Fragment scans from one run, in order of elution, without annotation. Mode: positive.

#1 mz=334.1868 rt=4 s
≤ 10 %: 121.125; 139.036; 141.159; 155.125; 187.090; 267.256; 274.997; 277.002 | 10–30 %: 99.069; 109.056; 111.139; 115.096; 122.981; 131.100; 149.137; 157.077; 167.101; 204.177; 257.214; 271.153; 274.097 | 30–70 %: 97.044; 101.087; 113.081; 169.082; 171.072; 299.094 | > 70 %: 317.196

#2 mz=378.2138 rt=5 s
30–70 %: 102.870; 113.060; 131.073; 141.092; 154.881; 177.151; 196.122; 202.062; 209.797; 280.891; 306.870; 328.082; 344.383; 354.924; 360.226 | > 70 %: 97.065; 99.044; 101.061; 123.081; 360.113

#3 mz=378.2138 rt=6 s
≤ 10 %: 115.114; 181.103; 241.241; 246.105; 248.106; 252.154; 289.075; 290.941; 318.194; 319.121; 320.253; 325.135 | 10–30 %: 97.031; 101.118; 113.107; 137.144; 141.089; 155.066; 157.197; 290.241; 293.114; 316.065; 321.064; 342.278 | 30–70 %: 315.114; 343.156 | > 70 %: 360.151; 361.027

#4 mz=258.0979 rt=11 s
≤ 10 %: 186.095; 198.131; 199.148; 212.138; 216.780; 223.159; 230.248; 232.089 | 10–30 %: 213.160; 240.176 | > 70 %: 241.094

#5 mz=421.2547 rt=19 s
≤ 10 %: 123.098; 135.073; 137.101; 207.049; 233.203; 263.302; 291.095; 301.173; 319.176; 321.145; 323.057; 334.866; 337.035; 339.114; 347.172; 359.146; 365.177; 375.443; 379.274; 385.240 | 10–30 %: 307.140; 333.134; 361.181; 363.157; 377.108; 386.326; 404.137 | > 70 %: 403.160

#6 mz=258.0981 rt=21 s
≤ 10 %: 170.074; 198.128; 212.241; 213.134; 230.185 | 10–30 %: 223.204; 240.190 | > 70 %: 241.117

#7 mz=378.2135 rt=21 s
10–30 %: 251.874 | 30–70 %: 111.080; 115.075; 119.084; 123.080; 141.091; 156.050; 228.927; 343.271; 360.188 | > 70 %: 97.065; 99.044; 360.119

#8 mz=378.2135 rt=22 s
≤ 10 %: 121.071; 161.128; 248.279; 279.238; 304.001; 319.043; 334.387; 336.923 | 10–30 %: 95.129; 97.033; 113.119; 123.137; 141.118; 153.174; 155.197; 157.047; 231.126; 280.813; 293.069; 315.044; 318.089; 320.090; 336.213; 342.214 | 30–70 %: 99.109; 343.162 | > 70 %: 360.320; 361.110

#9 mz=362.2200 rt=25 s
≤ 10 %: 101.077; 111.096; 115.154; 123.112; 127.113; 137.129; 139.107; 169.140; 227.106; 275.153; 277.158; 281.126; 285.253; 291.298; 302.095; 303.174; 304.190; 319.158; 320.305; 326.130; 345.985 | 10–30 %: 97.087; 98.981; 113.134; 157.119; 327.209; 344.234 | > 70 %: 345.151

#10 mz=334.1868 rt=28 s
≤ 10 %: 121.125; 123.051; 125.116; 131.154; 141.109; 143.044; 225.222; 276.267; 298.187 | 10–30 %: 99.120; 127.040; 157.074; 167.130; 204.013; 247.105; 257.098; 271.214; 274.244; 299.158 | 30–70 %: 97.075; 101.099; 113.041; 115.019; 149.098; 169.160; 171.064; 316.322 | > 70 %: 317.154

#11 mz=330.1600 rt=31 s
≤ 10 %: 165.037; 167.139; 169.185; 183.149; 198.003; 207.260; 216.090; 220.271; 227.207; 228.905; 242.142; 244.960; 256.139; 265.895; 267.292; 271.039; 272.055; 284.245; 285.198; 310.281; 311.376; 313.955 | 10–30 %: 186.056; 253.073; 270.017; 295.115; 312.144 | > 70 %: 313.148

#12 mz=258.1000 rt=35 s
≤ 10 %: 143.011; 170.197; 183.098; 187.891; 195.218; 198.149; 199.080; 200.083; 213.175; 222.116; 230.182 | 10–30 %: 223.190; 240.175 | > 70 %: 241.185

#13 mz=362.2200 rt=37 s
≤ 10 %: 111.111; 113.037; 115.153; 141.061; 152.961; 155.149; 156.981; 169.098; 181.165; 221.091; 232.222; 243.151; 275.178; 285.139; 295.240; 299.137; 302.017; 303.004; 308.898; 316.331; 317.290; 319.068; 345.783 | 10–30 %: 97.102; 123.097; 326.981; 344.150 | > 70 %: 345.127

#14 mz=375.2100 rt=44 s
≤ 10 %: 181.196; 201.167; 213.182; 219.085; 243.018; 261.094; 263.217; 269.260; 277.062; 289.093; 291.104; 298.161; 300.264; 301.166; 322.053; 359.314 | 10–30 %: 255.044; 313.294; 317.099; 319.250; 329.291; 331.184; 333.212; 338.956; 340.199 | 30–70 %: 315.131; 358.124 | > 70 %: 357.110

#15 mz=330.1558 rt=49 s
≤ 10 %: 97.083; 123.072; 145.087; 169.111; 185.223; 186.133; 187.156; 198.053; 203.074; 207.237; 238.237; 240.102; 249.076; 253.201; 255.270; 256.305; 270.204; 271.110; 272.122; 273.027; 284.260; 285.200; 294.009; 295.076; 311.034 | 10–30 %: 312.311; 313.141 | > 70 %: 330.153

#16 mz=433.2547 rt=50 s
≤ 10 %: 148.953; 370.004; 385.203 | 10–30 %: 141.174; 275.185; 283.108; 289.238; 305.174; 313.227; 322.910; 329.236; 335.161; 345.164; 348.083; 349.116; 361.167; 371.160; 375.262; 389.046; 389.964; 391.123; 397.026; 398.086; 405.238 | 30–70 %: 320.883; 373.018 | > 70 %: 415.211; 416.223

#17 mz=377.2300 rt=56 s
≤ 10 %: 98.998; 112.985; 123.117; 133.071; 179.066; 191.074; 195.132; 227.037; 231.130; 263.241; 275.300; 277.169; 289.331; 291.106; 298.901; 302.991; 305.236; 314.119; 331.401; 335.151; 349.112 | 10–30 %: 319.210; 333.137; 341.319; 342.233 | 30–70 %: 317.026; 360.172 | > 70 %: 359.162

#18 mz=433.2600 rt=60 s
≤ 10 %: 243.214; 271.147; 331.127; 370.138; 371.144 | 10–30 %: 126.931; 191.181; 210.989; 313.164; 322.025; 343.116; 345.140; 359.269; 387.299; 389.222; 391.137; 392.045; 397.169; 398.337; 401.339 | 30–70 %: 275.045; 289.116; 320.875; 322.937; 373.098; 375.202 | > 70 %: 415.180; 416.283

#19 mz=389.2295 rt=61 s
≤ 10 %: 123.102; 125.002; 183.203; 215.061; 228.995; 243.074; 254.813; 263.134; 271.136; 291.052; 301.075; 326.176; 332.113; 333.234; 335.828; 343.138; 347.186; 357.246 | 10–30 %: 175.025; 209.141; 219.025; 269.199; 329.024; 331.299; 344.921; 353.112 | > 70 %: 371.239; 372.207

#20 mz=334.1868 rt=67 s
≤ 10 %: 95.078; 139.120; 143.084; 155.098; 157.182; 225.272; 241.154; 249.030; 271.203; 276.242 | 10–30 %: 99.132; 109.038; 111.147; 113.125; 123.035; 141.166; 149.097; 167.131; 169.150; 204.171; 257.124; 299.175 | 30–70 %: 97.135; 101.044; 115.012; 171.128; 316.247 | > 70 %: 317.169

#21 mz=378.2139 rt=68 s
30–70 %: 111.080; 113.060; 131.070; 141.092; 155.029; 203.156; 226.891; 280.059 | > 70 %: 97.065; 99.044; 115.075; 123.081; 360.111

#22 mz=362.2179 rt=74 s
≤ 10 %: 97.048; 101.129; 111.133; 115.138; 123.073; 139.118; 141.123; 155.124; 169.162; 261.312; 275.305; 295.223; 299.107; 302.168; 303.061; 304.148; 305.029; 311.109; 317.174; 318.032; 319.139; 325.975 | 10–30 %: 99.112; 113.118; 157.068; 327.172 | 30–70 %: 344.078 | > 70 %: 345.149

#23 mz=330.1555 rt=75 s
≤ 10 %: 145.179; 186.088; 188.218; 197.205; 198.170; 209.231; 211.260; 229.235; 241.035; 244.982; 253.237; 256.115; 258.172; 265.868; 267.121; 270.181; 272.162; 273.067; 284.042; 285.118; 286.753; 288.180; 298.298 | 10–30 %: 169.164; 207.195; 295.212; 311.985 | > 70 %: 313.229

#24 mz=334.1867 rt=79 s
≤ 10 %: 125.096; 155.124; 173.118; 204.134; 267.260; 274.185; 275.237; 276.320 | 10–30 %: 99.103; 109.131; 111.133; 139.093; 141.145; 166.993; 187.133; 257.245; 271.079; 290.025 | 30–70 %: 97.044; 113.114; 115.075; 149.133; 157.095; 169.192; 171.059; 299.163; 316.320 | > 70 %: 317.177

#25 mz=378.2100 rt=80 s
30–70 %: 109.066; 144.089; 188.898; 250.118; 331.696; 360.114; 360.170 | > 70 %: 97.065; 99.044

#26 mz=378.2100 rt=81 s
≤ 10 %: 142.115; 143.137; 213.228; 219.162; 243.134; 283.223; 315.298; 316.187; 319.050; 320.036; 342.161; 343.892; 356.811 | 10–30 %: 101.141; 113.111; 123.132; 139.157; 141.159; 157.056; 248.206; 293.073; 329.187; 334.217; 335.103; 337.265; 343.184 | 30–70 %: 361.213 | > 70 %: 360.251

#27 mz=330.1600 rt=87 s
≤ 10 %: 151.111; 168.213; 169.034; 183.067; 186.014; 196.215; 207.099; 210.939; 212.164; 228.027; 238.229; 244.955; 249.105; 253.104; 256.135; 267.182; 270.197; 271.077; 272.112; 274.141; 283.131; 285.106; 289.058; 295.223; 299.208 | 10–30 %: 312.136 | 30–70 %: 313.165 | > 70 %: 330.162

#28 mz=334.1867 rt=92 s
≤ 10 %: 121.124; 127.095; 182.956; 187.134; 204.112; 247.159; 267.232; 274.154 | 10–30 %: 98.962; 101.080; 109.028; 111.139; 113.070; 115.081; 123.123; 131.118; 141.087; 149.057; 157.016; 167.019; 169.064; 257.039; 271.086; 299.151; 316.238 | 30–70 %: 97.087; 171.142 | > 70 %: 317.088

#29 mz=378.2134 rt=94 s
10–30 %: 97.113; 99.067; 101.138; 109.143; 111.119; 137.045; 138.120; 141.169; 151.041; 155.184; 157.184; 171.103; 243.120; 248.184; 280.215; 293.143; 315.254; 319.255; 320.327; 325.756; 333.024; 334.045; 343.142; 349.907; 359.263 | 30–70 %: 115.092 | > 70 %: 360.259; 361.200

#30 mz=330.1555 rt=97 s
≤ 10 %: 90.126; 97.084; 123.167; 125.143; 145.116; 165.196; 181.175; 182.154; 201.013; 249.014; 255.220; 256.216; 258.094; 258.986; 267.104; 268.287; 270.300; 271.176; 273.025; 287.243; 294.189; 295.103 | 10–30 %: 169.131; 186.134; 207.083; 253.047; 272.172 | > 70 %: 313.196

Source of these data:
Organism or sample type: Homo sapiens
Mass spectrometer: LTQ Velos ETD
Study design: Cerebrospinal fluid from patients with undiagnosed diseases, their relatives and a reference population of people with no known metabolic disease was analysed by lipidomics and metabolomics. Each patient is compared against the reference population to find outlying metabolites and lipids.
Material: cerebrospinal fluid
Clinical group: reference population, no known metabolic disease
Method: LC-MS/MS lipidomics, positive mode
Study: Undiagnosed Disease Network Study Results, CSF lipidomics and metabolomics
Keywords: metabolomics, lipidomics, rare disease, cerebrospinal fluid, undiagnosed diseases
